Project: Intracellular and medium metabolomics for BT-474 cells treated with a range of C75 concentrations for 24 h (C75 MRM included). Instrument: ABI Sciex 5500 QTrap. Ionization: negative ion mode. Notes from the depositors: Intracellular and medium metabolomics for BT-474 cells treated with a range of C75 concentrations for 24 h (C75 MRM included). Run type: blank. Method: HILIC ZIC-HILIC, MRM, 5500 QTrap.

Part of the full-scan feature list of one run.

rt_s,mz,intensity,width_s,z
80,227.202,1.2e4,17,-
80,269.249,8.7e3,17,-
82,255.230,4.7e4,16,-
83,253.217,1.1e4,12,-
107,78.960,1.2e2,8,-
130,78.960,1.2e2,3,-
157,78.960,2.5e2,5,-
163,87.009,3.5e2,5,-
167,73.030,6.0e5,12,-
168,78.960,1.2e2,6,-
170,88.052,7.5e4,16,-
172,59.014,9.4e5,120,-
172,87.009,2.5e3,3,-
195,78.960,1.2e2,4,-
202,147.045,4.2e2,3,-
210,44.998,1.4e6,121,-
210,147.045,1.1e3,3,-
210,78.960,1.2e2,3,-
219,147.045,6.3e2,7,-
233,147.045,8.5e2,9,-
245,78.960,1.8e2,4,-
251,147.045,7.4e2,5,-
256,78.960,1.8e2,3,-
260,147.045,7.4e2,10,-
263,78.960,6.4e2,3,-
275,78.960,3.6e2,4,-
290,78.960,2.9e2,4,-
301,78.960,4.1e2,4,-
302,78.960,2.4e2,6,-
320,88.040,1.1e4,104,-
320,78.960,2.9e2,9,-
327,78.960,5.8e2,3,-
338,78.960,4.8e2,7,-
342,120.012,3.3e4,87,-
342,78.960,2.3e2,3,-
351,78.960,5.0e2,4,-
352,78.960,1.9e2,7,-
363,128.035,7.6e2,8,-
371,78.960,6.0e2,3,-
376,128.035,9.7e2,4,-
376,79.957,1.4e3,8,-
379,78.960,2.0e2,8,-
379,88.040,6.1e3,3,-
383,99.009,6.2e3,46,-
385,128.035,1.4e3,3,-
386,88.040,8.5e3,5,-
389,79.957,1.6e3,5,-
394,128.035,1.4e3,5,-
394,78.960,4.0e2,6,-
394,88.040,8.8e3,6,-
401,102.056,1.1e4,8,-
403,73.033,1.8e4,52,-
404,88.040,6.3e3,4,-
404,128.035,9.7e2,11,-
408,74.007,1.5e3,12,-
410,88.040,8.0e3,11,-
415,88.040,8.1e3,4,-
415,78.960,5.0e2,7,-
416,120.012,2.6e4,33,-
422,88.040,7.0e3,4,-
423,79.957,8.0e2,5,-
425,115.004,2.9e4,12,-
429,88.040,6.1e3,8,-
435,79.957,8.0e2,9,-
435,78.960,3.8e2,7,-
436,74.007,1.1e3,6,-
458,115.004,3.4e4,43,-
460,71.014,1.4e4,47,-
461,87.009,2.3e3,41,-
476,71.014,1.2e4,26,-
499,88.040,8.0e3,66,-
710,111.009,1.6e4,319,-
780,156.078,1.9e3,29,-
781,131.083,2.9e4,30,-
